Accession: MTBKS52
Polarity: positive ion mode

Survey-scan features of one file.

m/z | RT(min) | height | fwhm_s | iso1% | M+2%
546.375 | 11.73 | 1.3e1 | 3 | - | -
532.350 | 11.74 | 2.2e1 | 5 | - | -
142.992 | 11.75 | 1.3e1 | 4 | - | -
286.118 | 11.75 | 7.1e0 | 4 | - | -
182.971 | 11.75 | 2.2e1 | 5 | - | -
354.280 | 11.76 | 2.4e1 | 4 | - | -
508.279 | 11.76 | 1.3e1 | 3 | - | -
523.294 | 11.77 | 3.2e1 | 5 | - | -
497.345 | 11.79 | 2.2e1 | 2 | - | -
100.014 | 11.80 | 1.2e1 | 9 | - | -
241.888 | 11.81 | 1.7e1 | 8 | - | -
115.967 | 11.82 | 2.4e1 | 8 | - | -
128.955 | 11.83 | 2.7e1 | 8 | - | -
142.989 | 11.83 | 1.5e1 | 3 | - | -
597.309 | 11.84 | 2.7e1 | 6 | - | -
523.285 | 11.84 | 2.1e1 | 3 | - | -
309.217 | 11.84 | 1.0e1 | 8 | - | -
507.270 | 11.85 | 3.3e1 | 4 | - | -
117.965 | 11.86 | 8.1e0 | 6 | - | -
572.445 | 11.86 | 2.9e1 | 5 | - | -
241.881 | 11.86 | 1.9e1 | 4 | - | -
102.129 | 11.86 | 7.5e0 | 5 | - | -
101.510 | 11.87 | 1.0e1 | 8 | - | -
313.913 | 11.87 | 6.1e0 | 7 | - | -
371.284 | 11.88 | 1.5e1 | 3 | - | -
322.296 | 11.88 | 1.4e1 | 4 | - | -
465.287 | 11.88 | 7.1e0 | 7 | - | -
572.445 | 11.89 | 2.9e1 | 5 | - | -
533.362 | 11.89 | 2.2e1 | 4 | - | -
303.889 | 11.89 | 8.1e0 | 4 | - | -
100.509 | 11.90 | 3.7e1 | 31 | - | -
139.991 | 11.91 | 4.9e1 | 46 | - | -
411.351 | 11.91 | 1.7e1 | 6 | - | -
490.333 | 11.91 | 1.5e1 | 5 | - | -
159.976 | 11.91 | 8.1e0 | 7 | - | -
113.966 | 11.91 | 5.2e1 | 60 | - | -
143.965 | 11.91 | 3.2e1 | 5 | - | -
111.982 | 11.92 | 1.4e1 | 8 | - | -
313.241 | 11.93 | 4.4e1 | 6 | - | -
556.444 | 11.93 | 9.1e0 | 3 | - | -
542.432 | 11.95 | 2.0e1 | 7 | - | -
117.962 | 11.95 | 1.5e1 | 6 | - | -
145.958 | 11.95 | 1.4e1 | 7 | - | -
269.212 | 11.96 | 1.3e1 | 3 | - | -
437.345 | 11.96 | 1.0e1 | 8 | - | -
468.398 | 11.97 | 3.7e1 | 6 | - | -
138.972 | 11.97 | 6.1e0 | 4 | - | -
101.011 | 11.97 | 5.1e0 | 5 | - | -
142.991 | 11.97 | 1.3e1 | 5 | - | -
112.961 | 11.97 | 8.9e0 | 3 | - | -
112.518 | 11.98 | 2.2e1 | 20 | - | -
140.997 | 11.98 | 2.2e1 | 5 | - | -
371.279 | 12.00 | 2.7e1 | 2 | - | -
169.982 | 12.00 | 8.1e0 | 7 | - | -
137.964 | 12.00 | 7.2e0 | 11 | - | -
529.434 | 12.01 | 1.2e1 | 5 | - | -
428.368 | 12.02 | 9.1e0 | 6 | - | -
101.507 | 12.02 | 8.1e0 | 11 | - | -
415.309 | 12.02 | 4.4e1 | 3 | - | -
507.280 | 12.02 | 2.1e1 | 3 | - | -
143.960 | 12.03 | 2.7e1 | 7 | - | -
184.984 | 12.04 | 3.0e1 | 6 | - | -
459.337 | 12.04 | 2.5e1 | 6 | - | -
425.362 | 12.04 | 1.7e1 | 8 | - | -
411.351 | 12.04 | 1.7e1 | 8 | - | -
512.423 | 12.04 | 1.2e1 | 5 | - | -
395.346 | 12.04 | 7.1e0 | 4 | - | -
579.296 | 12.06 | 5.2e1 | 21 | - | -
141.963 | 12.06 | 5.0e1 | 7 | - | -
297.146 | 12.06 | 1.4e1 | 4 | - | -
511.402 | 12.06 | 1.1e1 | 4 | - | -
100.011 | 12.06 | 1.0e1 | 11 | - | -
114.015 | 12.06 | 9.1e0 | 6 | - | -
262.230 | 12.06 | 7.1e0 | 3 | - | -
371.282 | 12.07 | 3.8e1 | 4 | - | -
328.254 | 12.07 | 6.1e0 | 4 | - | -
169.977 | 12.07 | 5.4e0 | 5 | - | -
528.426 | 12.08 | 2.4e1 | 4 | - | -
262.149 | 12.08 | 1.2e1 | 3 | - | -
455.210 | 12.08 | 1.0e1 | 4 | - | -
437.344 | 12.08 | 1.3e1 | 5 | - | -
433.242 | 12.09 | 5.0e1 | 14 | - | -
381.338 | 12.09 | 2.2e1 | 8 | - | -
102.136 | 12.09 | 8.1e0 | 4 | - | -
438.374 | 12.10 | 1.4e1 | 6 | - | -
480.313 | 12.10 | 9.1e0 | 4 | - | -
490.349 | 12.10 | 6.4e0 | 5 | - | -
141.959 | 12.11 | 4.0e1 | 5 | - | -
349.300 | 12.11 | 3.9e1 | 3 | - | -
165.990 | 12.11 | 1.9e1 | 4 | - | -
537.358 | 12.11 | 1.1e1 | 6 | - | -
161.102 | 12.11 | 8.1e0 | 5 | - | -
110.518 | 12.11 | 7.1e0 | 6 | - | -
241.886 | 12.12 | 2.4e1 | 4 | - | -
101.005 | 12.12 | 7.2e0 | 2 | - | -
100.958 | 12.12 | 7.1e0 | 4 | - | -
110.020 | 12.13 | 3.9e1 | 134 | - | -
128.956 | 12.13 | 2.2e1 | 8 | - | -
524.370 | 12.13 | 1.1e1 | 3 | - | -
595.267 | 12.13 | 1.1e1 | 5 | - | -
125.968 | 12.13 | 9.1e0 | 4 | - | -
158.006 | 12.13 | 8.5e0 | 8 | - | -
130.974 | 12.13 | 1.6e1 | 3 | - | -
223.997 | 12.13 | 1.2e1 | 4 | - | -
577.404 | 12.13 | 8.1e0 | 5 | - | -
142.989 | 12.14 | 1.2e1 | 4 | - | -
109.968 | 12.14 | 5.1e0 | 5 | - | -
523.360 | 12.15 | 4.4e1 | 17 | - | -
489.351 | 12.15 | 3.0e1 | 5 | - | -
115.968 | 12.15 | 2.3e1 | 6 | - | -
446.330 | 12.15 | 1.5e1 | 4 | - | -
245.883 | 12.15 | 8.1e0 | 7 | - | -
240.104 | 12.15 | 7.1e0 | 5 | - | -
111.521 | 12.16 | 3.6e1 | 32 | - | -
580.293 | 12.16 | 2.0e1 | 11 | - | -
100.013 | 12.17 | 1.2e1 | 17 | - | -
101.073 | 12.17 | 7.1e0 | 5 | - | -
126.971 | 12.17 | 6.5e0 | 7 | - | -
358.277 | 12.19 | 1.7e1 | 3 | - | -
438.385 | 12.19 | 1.4e1 | 5 | - | -
467.360 | 12.19 | 1.3e1 | 3 | - | -
291.259 | 12.19 | 2.5e1 | 6 | - | -
597.305 | 12.19 | 2.2e1 | 9 | - | -
109.023 | 12.19 | 5.1e0 | 6 | - | -
433.239 | 12.20 | 3.5e1 | 11 | - | -
113.964 | 12.20 | 3.4e1 | 9 | - | -
141.983 | 12.20 | 3.0e1 | 6 | - | -
115.966 | 12.20 | 2.4e1 | 6 | - | -
141.001 | 12.20 | 2.4e1 | 7 | - | -
243.892 | 12.20 | 1.8e1 | 8 | - | -
186.960 | 12.21 | 3.0e1 | 4 | - | -
182.974 | 12.21 | 2.6e1 | 6 | - | -
437.344 | 12.21 | 1.0e1 | 4 | - | -
415.314 | 12.23 | 3.7e1 | 8 | - | -
117.965 | 12.23 | 1.2e1 | 9 | - | -
130.968 | 12.24 | 1.5e1 | 7 | - | -
110.020 | 12.24 | 3.7e1 | 31 | - | -
128.953 | 12.25 | 2.7e1 | 5 | - | -
433.249 | 12.26 | 3.4e1 | 4 | - | -
305.271 | 12.27 | 1.8e1 | 3 | - | -
138.977 | 12.27 | 7.3e0 | 2 | - | -
130.973 | 12.29 | 1.5e1 | 5 | - | -
144.987 | 12.29 | 9.5e0 | 6 | - | -
101.011 | 12.29 | 8.1e0 | 4 | - | -
101.508 | 12.30 | 1.0e1 | 7 | - | -
130.011 | 12.30 | 6.1e0 | 6 | - | -
556.447 | 12.31 | 1.1e1 | 4 | - | -
125.969 | 12.31 | 8.3e0 | 5 | - | -
438.377 | 12.31 | 7.0e0 | 4 | - | -
186.964 | 12.32 | 3.6e1 | 6 | - | -
110.522 | 12.32 | 8.1e0 | 8 | - | -
112.521 | 12.33 | 2.1e1 | 7 | - | -
653.232 | 12.34 | 6.9e0 | 3 | - | -
102.013 | 12.34 | 5.1e0 | 3 | - | -
243.895 | 12.35 | 1.7e1 | 3 | - | -
394.351 | 12.35 | 8.1e0 | 5 | - | -
139.992 | 12.35 | 5.1e1 | 7 | - | -
184.990 | 12.35 | 4.5e1 | 5 | - | -
128.950 | 12.35 | 1.5e1 | 3 | - | -
182.189 | 12.35 | 7.1e0 | 3 | - | -
159.969 | 12.35 | 7.1e0 | 8 | - | -
101.072 | 12.36 | 1.2e1 | 6 | - | -
241.888 | 12.37 | 2.3e1 | 6 | - | -
160.981 | 12.37 | 6.3e0 | 5 | - | -
139.990 | 12.39 | 4.7e1 | 4 | - | -
154.988 | 12.39 | 2.0e1 | 4 | - | -
517.369 | 12.39 | 5.1e0 | 4 | - | -
101.506 | 12.40 | 8.1e0 | 3 | - | -
178.999 | 12.40 | 6.1e0 | 7 | - | -
495.363 | 12.40 | 6.1e0 | 2 | - | -
102.135 | 12.41 | 7.1e0 | 5 | - | -
156.992 | 12.42 | 1.2e1 | 6 | - | -
102.507 | 12.42 | 8.1e0 | 2 | - | -
141.962 | 12.43 | 4.6e1 | 14 | - | -
140.951 | 12.43 | 1.2e1 | 5 | - | -
111.523 | 12.44 | 3.7e1 | 8 | - | -
100.013 | 12.45 | 1.2e1 | 5 | - | -
149.989 | 12.46 | 6.1e0 | 4 | - | -
182.972 | 12.46 | 3.2e1 | 7 | - | -
115.966 | 12.46 | 2.9e1 | 23 | - | -
165.988 | 12.46 | 1.7e1 | 5 | - | -
349.313 | 12.46 | 5.1e0 | 7 | - | -
512.426 | 12.47 | 2.5e1 | 4 | - | -
241.883 | 12.47 | 2.5e1 | 4 | - | -
113.016 | 12.47 | 2.2e1 | 36 | - | -
149.028 | 12.47 | 1.9e1 | 6 | 11 | -
112.519 | 12.48 | 2.3e1 | 13 | - | -
101.012 | 12.48 | 1.3e1 | 7 | - | -
149.957 | 12.48 | 7.1e0 | 7 | - | -
102.511 | 12.48 | 6.1e0 | 3 | - | -
561.409 | 12.49 | 1.8e1 | 5 | - | -
517.377 | 12.50 | 1.9e1 | 4 | - | -
284.925 | 12.50 | 8.1e0 | 5 | - | -
473.353 | 12.51 | 2.6e1 | 5 | - | -
480.316 | 12.51 | 2.0e1 | 8 | - | -
130.962 | 12.52 | 1.0e1 | 4 | - | -
113.019 | 12.52 | 1.9e1 | 5 | - | -
110.521 | 12.52 | 6.8e0 | 7 | - | -
306.902 | 12.52 | 6.1e0 | 2 | - | -
349.313 | 12.52 | 5.1e0 | 7 | - | -
